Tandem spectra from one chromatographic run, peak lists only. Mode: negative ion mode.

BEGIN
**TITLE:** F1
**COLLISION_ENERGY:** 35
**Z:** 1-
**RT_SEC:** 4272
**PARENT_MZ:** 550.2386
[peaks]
308.2333;1.00, 309.1759;0.49,
290.1968;0.45, 254.1518;0.44,
497.2035;0.38, 533.3949;0.37,
507.2158;0.30, 515.4035;0.29,
255.2580;0.28, 291.2529;0.27,
504.9984;0.23, 455.2540;0.18,
342.9776;0.14, 272.0923;0.14
END

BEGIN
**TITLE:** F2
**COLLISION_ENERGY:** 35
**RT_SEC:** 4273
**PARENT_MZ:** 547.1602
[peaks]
503.0590;1.00, 392.2441;0.92,
515.1959;0.87, 519.3868;0.77,
403.2077;0.75, 270.9357;0.67,
529.7261;0.63, 393.3219;0.61,
427.0695;0.44, 527.2918;0.43,
501.3974;0.42, 484.2911;0.42,
509.3687;0.36, 373.3146;0.35
END

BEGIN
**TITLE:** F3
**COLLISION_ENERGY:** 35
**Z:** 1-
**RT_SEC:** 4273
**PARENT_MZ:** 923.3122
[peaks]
906.3173;1.00, 876.2800;0.51,
907.4317;0.45, 728.2225;0.44,
748.3762;0.29, 877.2653;0.24,
782.0146;0.23, 729.1797;0.22,
749.4193;0.22, 747.5501;0.18,
727.2457;0.16, 730.2768;0.14,
731.3019;0.10, 552.1057;0.09
END

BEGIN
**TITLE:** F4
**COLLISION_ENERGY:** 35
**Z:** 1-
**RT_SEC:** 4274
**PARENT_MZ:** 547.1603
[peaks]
503.3964;1.00, 529.2388;0.98,
487.3073;0.97, 431.3124;0.42,
393.1271;0.30, 543.8989;0.24,
457.3851;0.19, 486.4615;0.19,
511.4208;0.18, 475.2955;0.18,
501.0789;0.16, 519.5173;0.16,
374.9767;0.15, 289.9407;0.12
END

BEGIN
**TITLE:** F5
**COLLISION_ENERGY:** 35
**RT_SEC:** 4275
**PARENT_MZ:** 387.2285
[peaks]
221.0948;1.00, 341.2399;0.34,
343.2964;0.08, 369.3175;0.05,
258.3077;0.02
END

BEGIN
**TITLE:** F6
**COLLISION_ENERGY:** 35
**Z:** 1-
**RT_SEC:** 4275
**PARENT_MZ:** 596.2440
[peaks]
552.2929;1.00, 553.2662;0.55,
578.2808;0.53, 520.2878;0.47,
498.3509;0.45, 484.3106;0.38,
516.3482;0.34, 542.2884;0.33,
579.3652;0.28, 517.2452;0.25,
521.2074;0.23, 499.3469;0.21,
485.2835;0.18, 543.3206;0.15
END

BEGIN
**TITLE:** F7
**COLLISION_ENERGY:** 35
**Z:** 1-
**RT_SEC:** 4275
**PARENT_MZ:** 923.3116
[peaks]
907.2794;1.00, 906.2505;0.74,
728.3018;0.50, 877.3300;0.42,
876.2992;0.42, 729.3077;0.26,
727.1664;0.21, 782.2881;0.19,
783.2857;0.18, 748.2708;0.17,
749.5209;0.14, 730.4707;0.09,
731.4371;0.08, 568.3617;0.07
END

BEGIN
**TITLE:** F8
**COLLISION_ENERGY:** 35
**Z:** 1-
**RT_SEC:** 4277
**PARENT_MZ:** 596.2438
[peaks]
552.2438;1.00, 516.2975;0.44,
520.2256;0.36, 498.3370;0.36,
484.3715;0.33, 578.3642;0.30,
542.3311;0.19, 560.3710;0.07,
466.2527;0.05, 440.3197;0.05,
415.3076;0.05, 534.3901;0.04,
564.3185;0.04, 416.1218;0.03
END

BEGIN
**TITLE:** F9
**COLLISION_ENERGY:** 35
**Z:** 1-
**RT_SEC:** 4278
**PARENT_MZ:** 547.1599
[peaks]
529.4639;1.00, 503.3948;0.65,
501.0709;0.55, 484.3684;0.50,
511.3085;0.30, 528.6190;0.27,
369.4188;0.24, 493.7769;0.21,
378.3359;0.21, 373.0847;0.19,
509.2713;0.19, 459.2066;0.17,
393.2012;0.16, 443.2517;0.16
END

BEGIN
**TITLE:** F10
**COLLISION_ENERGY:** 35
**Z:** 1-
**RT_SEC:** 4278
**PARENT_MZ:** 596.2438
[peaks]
552.2819;1.00, 578.2643;0.48,
516.2568;0.43, 553.3882;0.42,
484.3216;0.34, 520.3073;0.34,
498.3503;0.30, 517.3182;0.29,
542.2197;0.26, 579.3085;0.19,
499.4338;0.17, 485.2997;0.16,
521.4068;0.16, 543.3820;0.11
END

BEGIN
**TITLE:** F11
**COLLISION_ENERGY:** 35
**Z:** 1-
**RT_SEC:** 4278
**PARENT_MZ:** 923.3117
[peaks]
907.4611;1.00, 877.3224;0.76,
729.3484;0.56, 748.0759;0.50,
906.3351;0.44, 749.2477;0.41,
728.3268;0.32, 876.3161;0.22,
701.4669;0.16, 881.0457;0.15,
782.2240;0.12, 742.8775;0.12,
549.4433;0.11, 568.0566;0.10
END

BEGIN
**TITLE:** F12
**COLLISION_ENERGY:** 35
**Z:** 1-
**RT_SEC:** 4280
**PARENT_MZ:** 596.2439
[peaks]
552.3294;1.00, 516.3462;0.48,
578.3303;0.42, 498.3061;0.41,
484.3170;0.30, 520.2202;0.28,
542.3858;0.24, 466.2004;0.07,
560.2548;0.06, 415.3204;0.05,
564.2363;0.04, 440.3596;0.04,
577.7219;0.04, 456.3566;0.03
END

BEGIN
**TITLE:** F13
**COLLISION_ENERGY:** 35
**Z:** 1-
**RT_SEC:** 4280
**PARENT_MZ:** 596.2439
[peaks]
552.2982;1.00, 553.3659;0.86,
578.2098;0.49, 516.3245;0.43,
498.3740;0.36, 520.2310;0.36,
517.4000;0.35, 484.3414;0.35,
579.3388;0.32, 499.4226;0.29,
542.3047;0.28, 521.3120;0.24,
485.3708;0.18, 543.3049;0.14
END

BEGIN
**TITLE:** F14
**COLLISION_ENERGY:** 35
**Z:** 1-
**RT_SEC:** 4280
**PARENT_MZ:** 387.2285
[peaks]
222.0997;1.00, 221.0819;0.91,
344.3137;0.13, 342.1881;0.07,
371.3613;0.05, 370.3170;0.04,
369.2873;0.02
END

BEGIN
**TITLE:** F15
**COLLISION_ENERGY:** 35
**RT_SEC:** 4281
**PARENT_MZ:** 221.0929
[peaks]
204.0560;1.00, 149.9841;0.75,
161.9647;0.42, 203.1323;0.25,
151.0559;0.05, 178.1107;0.04,
159.9839;0.03, 109.9798;0.02
END

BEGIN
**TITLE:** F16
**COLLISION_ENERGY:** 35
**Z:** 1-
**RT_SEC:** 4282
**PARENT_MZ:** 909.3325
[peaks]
891.3859;1.00, 861.3992;0.91,
713.3638;0.41, 767.3475;0.27,
733.3131;0.12, 727.4167;0.12,
712.3296;0.11, 873.4327;0.08,
699.4230;0.07, 715.3502;0.03,
711.4970;0.03, 523.3961;0.02
END

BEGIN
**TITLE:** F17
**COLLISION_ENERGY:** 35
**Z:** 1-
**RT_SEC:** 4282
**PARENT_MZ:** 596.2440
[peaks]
552.2834;1.00, 516.3748;0.55,
498.3928;0.42, 578.3062;0.39,
520.3199;0.29, 484.3088;0.26,
542.2536;0.21, 564.3873;0.07,
551.6269;0.06, 415.2974;0.06,
560.2979;0.05, 440.4236;0.04,
466.2277;0.04, 534.2646;0.04
END

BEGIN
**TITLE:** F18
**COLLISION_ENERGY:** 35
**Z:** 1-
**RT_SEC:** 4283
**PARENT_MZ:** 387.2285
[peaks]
221.0730;1.00, 222.0935;0.85,
344.2817;0.14, 342.2381;0.07,
370.1686;0.06, 259.2058;0.04,
371.3006;0.04, 343.2952;0.03,
316.2098;0.02
END

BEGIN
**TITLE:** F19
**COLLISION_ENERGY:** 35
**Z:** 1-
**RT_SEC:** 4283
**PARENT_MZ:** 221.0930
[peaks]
204.0369;1.00, 150.0029;0.68,
162.0263;0.36, 203.1740;0.22,
151.1120;0.04, 178.1414;0.03,
159.9933;0.03, 176.0364;0.02
END

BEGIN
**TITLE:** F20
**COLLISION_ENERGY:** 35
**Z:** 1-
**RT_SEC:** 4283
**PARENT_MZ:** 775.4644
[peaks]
729.4594;1.00, 517.3062;0.39,
731.3529;0.31, 611.3995;0.17,
518.5753;0.12, 675.2949;0.11,
270.9568;0.11, 381.2417;0.11,
324.9795;0.10, 679.4385;0.10,
640.9328;0.09, 619.4361;0.07,
624.0312;0.06, 489.4633;0.06
END

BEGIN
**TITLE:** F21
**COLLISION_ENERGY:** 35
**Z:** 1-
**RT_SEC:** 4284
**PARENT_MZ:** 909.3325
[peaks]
891.3387;1.00, 861.3763;0.92,
713.4271;0.46, 767.3954;0.29,
733.4467;0.17, 727.4058;0.13,
712.3151;0.13, 873.4598;0.12,
699.4067;0.06, 715.3738;0.05,
711.5735;0.03, 755.3266;0.02
END

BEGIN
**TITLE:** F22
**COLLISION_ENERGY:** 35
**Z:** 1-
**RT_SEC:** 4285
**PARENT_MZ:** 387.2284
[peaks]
221.0962;1.00, 222.1549;0.82,
344.3609;0.12, 343.3837;0.09,
370.4323;0.07, 259.3224;0.05,
369.3025;0.04, 342.1015;0.04,
316.2840;0.03, 258.1862;0.03,
204.1264;0.03, 162.1492;0.02,
150.0817;0.02
END

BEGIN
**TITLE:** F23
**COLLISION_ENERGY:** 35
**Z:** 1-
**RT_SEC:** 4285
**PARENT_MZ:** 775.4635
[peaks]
729.7691;1.00, 731.7717;0.39,
707.2834;0.19, 537.3781;0.18,
379.2388;0.14, 757.1265;0.11,
750.5182;0.10, 350.3028;0.09,
325.3475;0.08, 647.5913;0.07,
504.9188;0.06, 695.4011;0.06,
238.9594;0.06, 475.7498;0.05
END

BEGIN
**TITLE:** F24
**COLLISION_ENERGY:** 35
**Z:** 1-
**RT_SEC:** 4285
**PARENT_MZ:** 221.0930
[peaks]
204.0397;1.00, 149.9918;0.71,
162.0709;0.37, 203.1587;0.21,
150.9876;0.05, 178.1925;0.03,
160.0705;0.03
END

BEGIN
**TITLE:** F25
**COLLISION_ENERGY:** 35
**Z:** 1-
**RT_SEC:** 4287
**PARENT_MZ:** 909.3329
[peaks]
891.4046;1.00, 861.3940;0.94,
713.4506;0.53, 767.3233;0.27,
733.3705;0.16, 727.4254;0.15,
712.4517;0.14, 873.3749;0.09,
699.4094;0.06, 715.4866;0.05,
711.3193;0.04
END

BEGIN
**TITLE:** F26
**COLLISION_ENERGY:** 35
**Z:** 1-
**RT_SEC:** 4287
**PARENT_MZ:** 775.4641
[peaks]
729.5300;1.00, 651.9575;0.11,
618.4838;0.09, 732.1401;0.07,
533.4545;0.06, 448.1327;0.06,
714.3467;0.06, 406.3543;0.05,
405.1729;0.05, 414.1848;0.05,
349.0702;0.05, 637.1185;0.04,
585.2221;0.04, 758.5573;0.04
END

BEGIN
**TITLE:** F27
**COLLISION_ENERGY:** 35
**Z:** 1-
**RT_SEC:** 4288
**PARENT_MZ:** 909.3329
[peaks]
891.3993;1.00, 892.4584;0.95,
862.4719;0.91, 713.3725;0.83,
861.4141;0.81, 714.3748;0.49,
767.3098;0.34, 768.4154;0.25,
728.4551;0.17, 712.2995;0.15,
727.3560;0.14, 733.3984;0.14,
874.4903;0.14, 734.4127;0.12
END

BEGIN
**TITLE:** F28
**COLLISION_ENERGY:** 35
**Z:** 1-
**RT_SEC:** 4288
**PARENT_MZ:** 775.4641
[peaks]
729.5914;1.00, 730.6237;0.78,
499.2320;0.21, 740.2532;0.21,
716.0560;0.15, 746.3145;0.14,
518.4391;0.14, 685.0457;0.13,
631.6188;0.12, 621.5016;0.11,
660.1387;0.11, 692.3433;0.10,
652.5441;0.08, 446.3353;0.07
END

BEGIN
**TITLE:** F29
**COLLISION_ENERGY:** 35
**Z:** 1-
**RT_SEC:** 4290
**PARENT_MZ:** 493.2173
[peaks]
295.1961;1.00, 457.2633;0.63,
233.1127;0.45, 413.3253;0.44,
251.1490;0.43, 361.2400;0.42,
247.2894;0.38, 474.9654;0.35,
370.2567;0.29, 449.2994;0.26,
446.2088;0.26, 153.1548;0.22,
439.3076;0.21, 179.0610;0.21
END

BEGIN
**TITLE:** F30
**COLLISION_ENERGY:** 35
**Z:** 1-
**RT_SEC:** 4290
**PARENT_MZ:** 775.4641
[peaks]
730.6108;1.00, 729.5249;0.74,
503.2799;0.21, 638.2243;0.16,
533.9710;0.11, 616.3157;0.10,
518.6519;0.10, 627.4381;0.09,
429.5212;0.09, 745.2230;0.08,
414.1805;0.08, 657.1354;0.06,
456.3631;0.06, 445.9471;0.05
END

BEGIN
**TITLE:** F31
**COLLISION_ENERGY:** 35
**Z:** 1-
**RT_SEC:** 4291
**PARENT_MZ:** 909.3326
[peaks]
892.3596;1.00, 862.3898;0.90,
713.3546;0.63, 891.3670;0.59,
714.3654;0.49, 861.3579;0.48,
767.3824;0.30, 768.3233;0.27,
727.3047;0.18, 728.4810;0.17,
733.4012;0.13, 873.3610;0.12,
734.2819;0.11, 874.5005;0.11
END

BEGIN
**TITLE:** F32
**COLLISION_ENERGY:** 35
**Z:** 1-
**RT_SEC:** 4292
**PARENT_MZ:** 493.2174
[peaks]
295.1431;1.00, 233.1050;0.67,
457.3346;0.66, 251.0457;0.49,
361.1789;0.37, 449.3874;0.28,
247.2370;0.28, 475.1273;0.27,
413.3484;0.26, 370.2917;0.24,
447.2623;0.23, 446.3543;0.21,
153.0559;0.21, 405.3599;0.18
END

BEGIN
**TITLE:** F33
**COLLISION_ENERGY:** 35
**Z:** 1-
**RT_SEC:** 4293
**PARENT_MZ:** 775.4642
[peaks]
729.6008;1.00, 730.6757;0.71,
655.2481;0.21, 284.1758;0.11,
723.4650;0.10, 330.0975;0.07,
503.4888;0.06, 445.9944;0.05,
753.0589;0.05, 715.4639;0.04,
758.6248;0.04, 759.6473;0.03,
564.6726;0.03, 615.4902;0.02
END

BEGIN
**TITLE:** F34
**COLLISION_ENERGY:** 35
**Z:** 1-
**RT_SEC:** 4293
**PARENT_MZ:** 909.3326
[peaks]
891.3211;1.00, 861.3807;0.86,
713.3696;0.85, 892.4482;0.53,
862.4046;0.45, 714.4216;0.38,
767.3577;0.32, 727.3608;0.21,
712.4802;0.18, 733.4023;0.13,
768.4451;0.12, 873.4474;0.12,
728.4681;0.08, 699.3802;0.07
END

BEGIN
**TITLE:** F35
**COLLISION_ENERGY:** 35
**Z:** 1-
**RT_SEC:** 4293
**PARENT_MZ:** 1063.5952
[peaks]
1016.6335;1.00, 867.2792;0.82,
1017.4623;0.82, 1031.3743;0.77,
657.2316;0.70, 505.0835;0.37,
889.5907;0.29, 990.2290;0.26,
821.1290;0.26, 779.7180;0.22,
790.2039;0.19, 835.4633;0.19
END

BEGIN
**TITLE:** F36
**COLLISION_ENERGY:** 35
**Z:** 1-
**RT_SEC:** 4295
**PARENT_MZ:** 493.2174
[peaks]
295.2881;1.00, 457.3449;0.89,
233.1388;0.86, 475.3877;0.58,
413.3855;0.49, 361.2588;0.45,
251.1765;0.36, 446.3546;0.35,
449.2891;0.29, 152.9614;0.22,
364.2438;0.17, 284.9609;0.15,
370.3059;0.14, 327.1515;0.14
END

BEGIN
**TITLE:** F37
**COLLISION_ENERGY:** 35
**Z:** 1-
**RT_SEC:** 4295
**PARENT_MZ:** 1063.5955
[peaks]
1017.9033;1.00, 965.8635;0.99,
765.4894;0.82, 899.3694;0.59,
750.4214;0.50, 561.1782;0.43,
911.4717;0.30, 606.1067;0.28,
881.4633;0.28, 632.8724;0.17,
891.3568;0.13
END

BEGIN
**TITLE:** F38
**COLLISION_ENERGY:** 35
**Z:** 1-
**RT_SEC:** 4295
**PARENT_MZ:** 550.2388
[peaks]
308.2352;1.00, 290.1285;0.68,
516.3803;0.58, 506.2861;0.43,
453.9177;0.39, 514.3339;0.36,
254.0626;0.33, 496.3843;0.24,
532.3323;0.17, 452.4977;0.17,
470.4258;0.15, 219.7872;0.12,
183.1914;0.12, 498.2248;0.12
END

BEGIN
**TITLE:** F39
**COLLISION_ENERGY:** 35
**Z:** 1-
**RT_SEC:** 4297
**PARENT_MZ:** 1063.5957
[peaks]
1019.6188;1.00, 821.4253;0.79,
925.6887;0.60, 1045.5427;0.56,
911.3528;0.52, 1015.0188;0.48,
473.3596;0.40, 322.9474;0.40,
548.5599;0.34, 767.2891;0.31,
410.3354;0.28, 924.8080;0.27,
1003.4500;0.23, 975.4890;0.18
END

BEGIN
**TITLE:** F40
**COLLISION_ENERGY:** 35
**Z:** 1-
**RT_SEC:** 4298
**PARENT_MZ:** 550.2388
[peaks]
308.0930;1.00, 254.0898;0.53,
290.0413;0.47, 516.3399;0.30,
454.3690;0.29, 506.5488;0.24,
514.2634;0.17, 470.4427;0.16,
385.4108;0.15, 316.3178;0.13,
496.3705;0.11, 342.0237;0.11,
532.5336;0.10, 463.0981;0.08
END

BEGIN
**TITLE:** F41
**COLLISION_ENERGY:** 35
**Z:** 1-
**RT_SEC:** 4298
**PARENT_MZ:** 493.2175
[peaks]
457.2431;1.00, 475.5501;0.57,
296.2202;0.49, 414.3230;0.34,
484.9322;0.26, 458.2893;0.24,
371.3603;0.23, 197.1969;0.19,
476.3072;0.18, 447.3749;0.17,
233.0939;0.17, 234.0139;0.16,
250.8793;0.15, 328.2698;0.13
END

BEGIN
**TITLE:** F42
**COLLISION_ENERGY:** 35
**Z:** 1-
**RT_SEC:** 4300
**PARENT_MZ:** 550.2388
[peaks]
308.1856;1.00, 254.1801;0.42,
516.2802;0.36, 532.3358;0.28,
290.1581;0.28, 454.1917;0.21,
179.1058;0.19, 513.9504;0.18,
496.3243;0.18, 272.2914;0.15,
400.1390;0.14, 506.3531;0.08,
498.1076;0.07, 202.1825;0.07
END

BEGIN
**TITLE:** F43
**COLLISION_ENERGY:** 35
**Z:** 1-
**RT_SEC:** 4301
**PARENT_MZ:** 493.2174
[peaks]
458.2068;1.00, 457.3421;0.98,
450.4064;0.86, 447.2963;0.84,
296.1476;0.69, 475.1672;0.67,
448.1963;0.64, 370.4484;0.62,
476.0364;0.59, 362.2282;0.53,
233.0654;0.53, 456.2715;0.51,
361.3326;0.46, 295.1460;0.38
END

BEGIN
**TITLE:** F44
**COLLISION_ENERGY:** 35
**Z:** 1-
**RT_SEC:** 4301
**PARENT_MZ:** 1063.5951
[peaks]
955.9779;1.00, 869.3317;0.46,
724.3984;0.31, 804.1212;0.25,
860.9041;0.24, 1018.3357;0.21,
548.2037;0.19, 886.7378;0.18,
1020.3501;0.16, 1034.2186;0.13,
368.6506;0.11, 871.1101;0.09,
697.0518;0.08, 1046.6906;0.05
END

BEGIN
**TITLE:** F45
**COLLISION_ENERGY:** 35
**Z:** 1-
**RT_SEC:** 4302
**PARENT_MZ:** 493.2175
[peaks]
458.2732;1.00, 456.3614;0.69,
232.9575;0.57, 475.9106;0.56,
296.2534;0.50, 450.2316;0.46,
362.1529;0.44, 295.2540;0.41,
457.2815;0.41, 179.0360;0.33,
247.1679;0.24, 356.2203;0.24,
476.8869;0.22, 249.2109;0.21
END

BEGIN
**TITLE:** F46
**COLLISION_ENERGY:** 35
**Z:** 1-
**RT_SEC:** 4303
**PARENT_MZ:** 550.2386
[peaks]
308.2014;1.00, 507.3451;0.97,
515.2430;0.81, 309.2639;0.73,
533.1727;0.66, 254.2288;0.56,
290.1644;0.55, 291.0054;0.35,
517.3820;0.32, 200.0618;0.28,
504.7945;0.28, 272.1265;0.27,
219.9360;0.26, 343.1156;0.26
END

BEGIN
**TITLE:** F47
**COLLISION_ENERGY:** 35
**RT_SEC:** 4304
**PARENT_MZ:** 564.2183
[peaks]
294.1947;1.00, 520.3484;1.00,
270.1790;0.57, 546.2538;0.51,
269.1081;0.34, 484.4213;0.31,
432.3771;0.27, 394.3198;0.25,
239.1135;0.22, 306.1659;0.20,
445.2975;0.20, 338.1488;0.16,
446.4036;0.15, 272.0900;0.14
END

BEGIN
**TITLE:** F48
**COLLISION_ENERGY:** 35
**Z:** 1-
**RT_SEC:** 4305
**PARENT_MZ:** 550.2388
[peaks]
308.0306;1.00, 309.1736;0.61,
454.3064;0.37, 515.1702;0.34,
255.1673;0.30, 291.1389;0.28,
254.0845;0.28, 533.0601;0.26,
519.1511;0.22, 507.2573;0.20,
455.2468;0.20, 290.1672;0.18,
536.0882;0.16, 273.1797;0.15
END

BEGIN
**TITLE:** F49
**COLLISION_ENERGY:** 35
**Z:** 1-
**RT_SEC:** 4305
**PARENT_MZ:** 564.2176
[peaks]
294.1422;1.00, 520.3065;0.69,
546.2846;0.68, 270.2086;0.67,
269.0378;0.65, 484.3140;0.33,
306.2439;0.24, 272.1678;0.21,
446.3850;0.20, 445.2533;0.18,
394.2792;0.17, 432.2430;0.16,
257.1780;0.13, 502.3145;0.10
END

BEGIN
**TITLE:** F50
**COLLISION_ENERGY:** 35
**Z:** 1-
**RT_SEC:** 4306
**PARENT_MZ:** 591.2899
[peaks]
375.3633;1.00, 462.1021;0.19,
481.0291;0.09, 509.0787;0.07,
573.4160;0.06, 251.2128;0.05,
545.4039;0.05, 555.3201;0.04,
576.2053;0.03, 416.9229;0.03,
547.3461;0.03, 461.2993;0.03
END

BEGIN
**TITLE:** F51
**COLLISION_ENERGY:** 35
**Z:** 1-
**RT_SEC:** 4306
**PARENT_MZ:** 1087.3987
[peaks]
1069.4197;1.00, 1057.3416;0.23,
1051.5009;0.07, 713.4424;0.04,
1039.5341;0.04, 873.3376;0.04,
1021.2201;0.03, 945.3966;0.02,
829.2365;0.02, 1043.4487;0.02
END

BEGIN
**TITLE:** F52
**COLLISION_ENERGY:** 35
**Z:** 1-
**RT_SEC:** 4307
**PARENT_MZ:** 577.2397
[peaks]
517.2649;1.00, 533.2776;0.25,
473.2452;0.16, 390.2788;0.04
END

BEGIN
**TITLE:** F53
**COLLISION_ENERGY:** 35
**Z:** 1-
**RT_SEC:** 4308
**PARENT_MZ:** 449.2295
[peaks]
241.1264;1.00, 417.2809;0.59,
405.3413;0.49, 225.9734;0.13,
240.1003;0.12, 387.3264;0.09,
373.3277;0.09, 225.0379;0.07,
251.1976;0.06, 181.9894;0.03,
431.4968;0.03, 281.3184;0.03,
413.4789;0.03, 279.2368;0.03
END

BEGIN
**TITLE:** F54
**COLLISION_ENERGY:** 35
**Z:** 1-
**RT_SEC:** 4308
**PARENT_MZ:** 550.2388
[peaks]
308.1591;1.00, 290.1236;0.83,
515.2353;0.70, 505.2953;0.60,
507.3412;0.52, 309.1909;0.49,
291.1744;0.48, 254.1376;0.46,
375.1640;0.32, 517.3629;0.31,
533.3801;0.30, 454.9554;0.27,
391.2191;0.26, 361.1076;0.23
END

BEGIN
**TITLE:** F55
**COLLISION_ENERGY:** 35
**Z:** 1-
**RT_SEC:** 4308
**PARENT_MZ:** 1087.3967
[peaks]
1069.3779;1.00, 1057.3970;0.24,
1051.3802;0.10, 1039.5654;0.07,
861.4540;0.05, 945.4419;0.04,
1021.3218;0.03, 859.7666;0.03,
927.5082;0.03, 951.3695;0.02,
860.4504;0.02, 668.1443;0.02
END

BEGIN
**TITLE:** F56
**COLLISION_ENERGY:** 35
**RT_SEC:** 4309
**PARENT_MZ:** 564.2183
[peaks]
270.1324;1.00, 520.3347;0.96,
269.0729;0.82, 546.3208;0.70,
294.2158;0.66, 446.4975;0.43,
484.3210;0.27, 432.3252;0.26,
502.1279;0.25, 338.2430;0.20,
306.0405;0.20, 445.1840;0.18,
239.1253;0.17, 392.2516;0.16
END

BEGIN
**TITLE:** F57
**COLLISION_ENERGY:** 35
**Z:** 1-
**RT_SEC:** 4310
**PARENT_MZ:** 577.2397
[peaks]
517.2791;1.00, 533.3848;0.22,
473.3528;0.17, 390.2375;0.04,
503.4068;0.04, 515.3264;0.02
END

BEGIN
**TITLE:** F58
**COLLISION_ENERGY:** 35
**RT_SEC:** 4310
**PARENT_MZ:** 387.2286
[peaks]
221.0568;1.00, 341.2607;0.43,
258.1781;0.37, 343.3145;0.25,
369.1357;0.07, 189.1001;0.05,
300.1846;0.04, 371.3130;0.03,
241.2436;0.03, 326.2573;0.03,
272.3231;0.02
END

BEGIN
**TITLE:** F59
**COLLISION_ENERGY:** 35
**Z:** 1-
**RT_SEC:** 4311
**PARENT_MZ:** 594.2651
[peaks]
352.2485;1.00, 550.0697;0.51,
334.2314;0.42, 298.1889;0.37,
540.3425;0.31, 518.3137;0.17,
566.2410;0.17, 576.4183;0.17,
558.3134;0.15, 386.2689;0.15,
316.1678;0.14, 280.0754;0.13,
299.1445;0.12, 542.4781;0.12
END

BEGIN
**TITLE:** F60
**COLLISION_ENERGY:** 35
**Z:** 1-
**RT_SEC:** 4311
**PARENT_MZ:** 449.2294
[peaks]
241.0856;1.00, 417.2678;0.65,
405.3536;0.34, 226.1430;0.13,
373.3169;0.10, 240.1402;0.08,
225.1944;0.06, 387.3167;0.05,
251.2500;0.05, 403.3138;0.04,
182.1832;0.02
END

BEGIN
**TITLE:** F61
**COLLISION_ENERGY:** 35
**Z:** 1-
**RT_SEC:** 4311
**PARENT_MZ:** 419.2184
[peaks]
375.2989;1.00, 357.3480;0.14,
223.1328;0.13, 207.1090;0.09,
401.1393;0.06, 292.2604;0.06,
225.1471;0.05, 373.2346;0.05,
355.1819;0.05, 273.1698;0.04,
331.3839;0.03, 267.0907;0.03,
181.0117;0.03, 205.2409;0.03
END

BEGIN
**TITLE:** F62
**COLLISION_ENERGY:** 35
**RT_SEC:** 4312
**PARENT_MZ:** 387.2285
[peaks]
258.2003;1.00, 221.1790;0.86,
343.2472;0.56, 341.1904;0.49,
189.2087;0.16, 369.3151;0.12,
260.3034;0.09, 326.3754;0.07,
215.1989;0.05, 167.0648;0.04,
272.2520;0.04, 284.1928;0.03,
192.1243;0.03
END

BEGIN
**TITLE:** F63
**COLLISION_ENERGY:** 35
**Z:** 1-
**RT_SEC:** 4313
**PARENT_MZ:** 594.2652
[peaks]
352.1598;1.00, 334.1852;0.62,
298.1920;0.38, 550.3679;0.24,
498.2733;0.14, 254.1441;0.13,
518.4003;0.11, 561.3193;0.10,
280.0811;0.10, 557.5702;0.09,
576.4388;0.08, 534.1381;0.08,
386.1530;0.08, 544.6778;0.06
END

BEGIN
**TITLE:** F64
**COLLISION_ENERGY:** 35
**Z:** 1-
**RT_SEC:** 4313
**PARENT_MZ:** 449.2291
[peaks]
241.1519;1.00, 417.2168;0.55,
405.3375;0.30, 226.0696;0.11,
240.1262;0.09, 431.3852;0.05,
225.0872;0.05, 373.3315;0.03,
387.4659;0.03, 432.0827;0.03
END

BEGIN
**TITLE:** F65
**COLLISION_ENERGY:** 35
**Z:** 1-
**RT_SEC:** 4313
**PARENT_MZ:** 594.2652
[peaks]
552.4260;1.00, 578.2369;0.56,
516.3921;0.45, 520.2441;0.42,
498.3486;0.39, 484.3609;0.27,
542.4697;0.26, 551.7654;0.23,
560.4653;0.14, 515.6849;0.12,
546.3663;0.09, 272.2379;0.07,
415.1945;0.05, 376.8524;0.05
END

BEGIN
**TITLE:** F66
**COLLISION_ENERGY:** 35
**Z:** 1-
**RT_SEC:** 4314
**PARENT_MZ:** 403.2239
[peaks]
359.3790;1.00, 276.2837;0.06,
357.2065;0.06, 339.2752;0.05,
205.1784;0.03, 153.0272;0.03,
385.2836;0.02, 341.4170;0.02
END

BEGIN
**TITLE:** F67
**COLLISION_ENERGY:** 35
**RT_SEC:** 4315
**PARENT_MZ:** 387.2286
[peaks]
258.3080;1.00, 343.2933;0.73,
341.1254;0.46, 221.1715;0.44,
189.1444;0.21, 300.3282;0.18,
260.2975;0.13, 241.1896;0.11,
369.3428;0.09, 272.2234;0.07,
231.1988;0.06, 215.1984;0.05,
325.3068;0.04, 326.3161;0.04
END

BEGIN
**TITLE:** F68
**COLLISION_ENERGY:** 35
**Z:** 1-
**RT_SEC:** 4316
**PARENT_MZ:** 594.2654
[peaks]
552.2443;1.00, 578.2624;0.98,
516.2349;0.50, 520.3578;0.46,
484.2964;0.31, 498.3758;0.27,
542.5303;0.21, 560.2666;0.16,
552.9554;0.15, 546.2221;0.10,
551.5974;0.09, 564.3200;0.07,
440.4536;0.07, 352.3956;0.06
END

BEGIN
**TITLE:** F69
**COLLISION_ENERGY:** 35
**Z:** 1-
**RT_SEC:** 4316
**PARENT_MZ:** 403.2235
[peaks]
359.2968;1.00, 276.2081;0.08,
357.2853;0.07, 274.2811;0.06,
339.3178;0.04, 205.1518;0.04,
231.1841;0.03, 153.1896;0.02
END

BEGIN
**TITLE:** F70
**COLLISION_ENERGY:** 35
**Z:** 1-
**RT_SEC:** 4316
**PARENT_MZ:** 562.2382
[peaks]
269.1561;1.00, 397.3669;0.33,
516.2397;0.30, 544.3586;0.27,
518.3841;0.26, 254.0993;0.20,
354.1157;0.20, 526.4224;0.19,
396.1688;0.18, 433.8455;0.15,
272.3096;0.12, 482.2449;0.11,
543.6152;0.11, 179.0234;0.10
END

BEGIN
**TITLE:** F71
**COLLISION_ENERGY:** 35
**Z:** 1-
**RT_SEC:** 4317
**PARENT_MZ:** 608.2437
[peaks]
564.3295;1.00, 528.3218;0.37,
590.3425;0.30, 453.3838;0.08,
510.2952;0.07, 402.3672;0.05,
546.2142;0.05, 572.3755;0.04,
384.3636;0.02
END

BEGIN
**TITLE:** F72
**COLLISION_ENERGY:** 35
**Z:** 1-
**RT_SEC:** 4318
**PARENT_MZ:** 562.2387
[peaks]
269.0641;1.00, 544.3604;0.34,
526.2507;0.32, 397.3747;0.18,
253.9892;0.16, 431.1540;0.15,
518.4164;0.12, 482.4339;0.11,
396.2507;0.11, 272.0500;0.10,
500.2513;0.08, 516.4116;0.08,
225.0880;0.07, 493.9588;0.06
END

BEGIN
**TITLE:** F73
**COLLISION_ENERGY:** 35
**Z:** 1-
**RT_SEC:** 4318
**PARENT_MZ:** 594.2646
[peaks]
552.2662;1.00, 578.2258;0.74,
520.3466;0.37, 498.2490;0.33,
542.3033;0.26, 516.3665;0.22,
272.2503;0.14, 484.3680;0.14,
546.1473;0.13, 353.2291;0.07,
560.2275;0.06, 534.4000;0.06,
564.1849;0.06, 416.1191;0.06
END

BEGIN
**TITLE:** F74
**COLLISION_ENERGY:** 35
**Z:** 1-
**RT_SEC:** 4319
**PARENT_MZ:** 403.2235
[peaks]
359.3405;1.00, 358.7329;0.11,
357.1693;0.11, 276.2125;0.05,
274.2903;0.05, 339.3061;0.04,
153.0033;0.03, 257.2610;0.03,
205.2084;0.03, 231.2130;0.02
END

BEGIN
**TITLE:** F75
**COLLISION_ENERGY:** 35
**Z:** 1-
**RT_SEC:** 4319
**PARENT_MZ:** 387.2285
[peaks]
258.2343;1.00, 344.2443;0.90,
259.2864;0.89, 343.3187;0.56,
222.0359;0.23, 342.1577;0.23,
300.2833;0.23, 189.1082;0.22,
190.2430;0.19, 261.2786;0.16,
370.2387;0.14, 221.2213;0.11,
326.3399;0.09, 272.2566;0.08
END

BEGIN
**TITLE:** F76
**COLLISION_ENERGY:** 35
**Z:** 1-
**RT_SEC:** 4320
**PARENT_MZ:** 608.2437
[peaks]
564.3934;1.00, 528.4219;0.42,
590.3837;0.36, 402.4369;0.09,
510.3292;0.08, 453.2504;0.07,
546.3071;0.07, 572.3058;0.06,
484.3987;0.04, 427.4222;0.03,
441.2698;0.02
END

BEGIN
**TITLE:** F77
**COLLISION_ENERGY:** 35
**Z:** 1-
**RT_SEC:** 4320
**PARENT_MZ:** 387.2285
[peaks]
258.1459;1.00, 259.2823;0.98,
344.3425;0.69, 343.2665;0.52,
222.0807;0.32, 300.2364;0.22,
342.2549;0.19, 370.2716;0.16,
189.1504;0.16, 301.2929;0.14,
190.1378;0.13, 326.3878;0.11,
371.4227;0.10, 261.3264;0.09
END

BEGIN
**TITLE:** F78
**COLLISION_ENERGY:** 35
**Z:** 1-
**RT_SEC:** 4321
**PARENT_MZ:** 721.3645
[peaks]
675.3898;1.00, 674.7061;0.36,
397.2744;0.17, 391.4523;0.09,
703.4556;0.09, 255.1684;0.08,
677.4676;0.07, 346.1147;0.05,
253.2041;0.05, 694.9736;0.05,
255.8846;0.05, 605.5820;0.05,
271.2595;0.05, 657.7580;0.04
END

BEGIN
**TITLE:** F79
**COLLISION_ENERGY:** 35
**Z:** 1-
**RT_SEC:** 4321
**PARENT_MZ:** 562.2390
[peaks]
269.1435;1.00, 254.0144;0.16,
431.2653;0.15, 526.4189;0.10,
397.2573;0.09, 516.5424;0.08,
518.4404;0.07, 271.8550;0.06,
524.2159;0.05, 438.5369;0.04,
395.1841;0.04, 311.2668;0.04,
544.3145;0.04, 482.2636;0.04
END

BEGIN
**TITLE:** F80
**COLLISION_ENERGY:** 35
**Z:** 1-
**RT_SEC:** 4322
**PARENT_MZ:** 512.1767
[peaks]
175.0255;1.00, 494.3771;0.36,
464.2354;0.20, 468.3366;0.19,
466.0187;0.17, 364.3332;0.15,
474.0569;0.14, 448.8525;0.11,
480.0117;0.11, 266.2699;0.09,
298.1486;0.07, 475.7571;0.07,
347.4146;0.06, 416.4140;0.05
END

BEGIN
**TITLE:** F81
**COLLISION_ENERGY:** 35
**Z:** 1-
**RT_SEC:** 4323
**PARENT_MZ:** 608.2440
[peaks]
564.3793;1.00, 528.2923;0.39,
590.4262;0.32, 402.3187;0.13,
510.4228;0.10, 589.7427;0.06,
427.3990;0.05, 453.3632;0.04,
572.1925;0.04, 554.4669;0.03,
441.2770;0.03, 484.4656;0.03,
384.3862;0.03, 546.4143;0.02
END

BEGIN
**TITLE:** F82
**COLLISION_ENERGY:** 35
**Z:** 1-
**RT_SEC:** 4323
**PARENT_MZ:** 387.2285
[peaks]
259.2692;1.00, 258.1952;0.98,
344.2842;0.85, 222.0779;0.73,
343.3274;0.60, 300.3476;0.29,
189.1295;0.20, 370.3706;0.16,
326.2631;0.11, 342.2834;0.10,
327.3668;0.09, 272.2839;0.09,
261.3226;0.09, 260.3175;0.08
END

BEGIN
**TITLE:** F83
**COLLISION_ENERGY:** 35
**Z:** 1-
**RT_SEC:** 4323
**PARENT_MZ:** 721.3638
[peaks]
675.0635;1.00, 255.3168;0.18,
465.2990;0.13, 677.4372;0.11,
397.2551;0.10, 686.6569;0.09,
699.6965;0.08, 545.1490;0.07,
516.7860;0.06, 379.2545;0.06,
427.3018;0.06, 598.7912;0.05,
307.0788;0.05, 703.0076;0.04
END

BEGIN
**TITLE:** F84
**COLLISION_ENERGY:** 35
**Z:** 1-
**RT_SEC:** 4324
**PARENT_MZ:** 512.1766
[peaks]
174.9306;1.00, 494.7181;0.57,
465.8477;0.39, 470.0569;0.20,
493.3022;0.17, 353.1885;0.14,
448.4981;0.13, 416.4222;0.13,
475.8170;0.12, 437.3998;0.08,
177.8149;0.08, 270.1619;0.08,
452.2422;0.06, 474.3277;0.06
END

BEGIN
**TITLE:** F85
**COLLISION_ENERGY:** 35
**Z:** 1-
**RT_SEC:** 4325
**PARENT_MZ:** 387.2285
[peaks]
258.2229;1.00, 343.3191;0.59,
222.1294;0.52, 344.2910;0.32,
259.2792;0.29, 300.2159;0.26,
189.2203;0.20, 370.2908;0.12,
260.2446;0.11, 369.2998;0.07,
241.2260;0.06, 272.2119;0.06,
301.2625;0.05, 192.1811;0.04
END

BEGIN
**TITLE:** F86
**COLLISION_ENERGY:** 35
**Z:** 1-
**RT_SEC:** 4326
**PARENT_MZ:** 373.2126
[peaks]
207.1490;1.00, 355.2609;0.26,
329.3800;0.06, 337.3113;0.05,
258.2028;0.04, 345.4062;0.02
END

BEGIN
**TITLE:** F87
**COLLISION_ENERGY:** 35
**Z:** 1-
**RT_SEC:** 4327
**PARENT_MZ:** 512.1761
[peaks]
175.0354;1.00, 493.3549;0.34,
494.5901;0.28, 466.1058;0.26,
476.3336;0.21, 452.0414;0.20,
392.0692;0.17, 282.1715;0.16,
200.8616;0.16, 416.1395;0.14,
502.6069;0.13, 414.2458;0.11,
498.2031;0.11, 415.3248;0.11
END

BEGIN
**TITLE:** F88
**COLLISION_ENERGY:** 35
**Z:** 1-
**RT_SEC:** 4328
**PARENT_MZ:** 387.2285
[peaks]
222.0799;1.00, 258.2330;0.78,
343.2998;0.56, 344.2940;0.43,
300.2777;0.35, 259.2507;0.25,
370.3782;0.20, 189.1288;0.16,
260.2963;0.09, 326.3220;0.07,
241.0703;0.06, 204.1314;0.05,
178.0685;0.05, 231.2232;0.05
END

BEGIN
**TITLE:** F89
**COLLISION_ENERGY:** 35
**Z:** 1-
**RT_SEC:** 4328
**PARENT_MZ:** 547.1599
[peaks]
369.0750;1.00, 325.1990;0.42,
353.0326;0.26, 177.0888;0.19,
191.9639;0.17, 270.1722;0.11,
341.1203;0.09, 501.3116;0.09,
283.1474;0.07, 310.1658;0.07,
503.2663;0.06, 261.0943;0.06,
339.3368;0.05, 294.0340;0.04
END

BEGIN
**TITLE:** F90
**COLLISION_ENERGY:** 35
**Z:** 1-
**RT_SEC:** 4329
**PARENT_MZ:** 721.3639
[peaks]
675.2691;1.00, 397.1948;0.18,
469.4598;0.13, 674.4515;0.13,
677.4916;0.12, 415.0610;0.09,
703.6259;0.09, 702.2632;0.08,
593.5709;0.07, 462.4901;0.07,
391.2608;0.06, 536.2148;0.06,
465.6549;0.05, 606.8390;0.05
END

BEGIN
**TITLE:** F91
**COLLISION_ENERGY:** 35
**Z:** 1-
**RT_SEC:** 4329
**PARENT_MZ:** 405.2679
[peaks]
359.1978;1.00, 341.3381;0.24,
361.4341;0.14, 387.3122;0.10,
343.1717;0.03, 369.2439;0.02
END

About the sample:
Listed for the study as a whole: Petroselinum crispum, blank sample
Instrument: LTQ-FT (Thermo Fisher Scientific)
Run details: organism: Petroselinum crispum; treatment: cultivation shelf grown, 34S labeled; cultivar: Paramount; tissue: root
Title: LC-MS analysis of parsley
Repository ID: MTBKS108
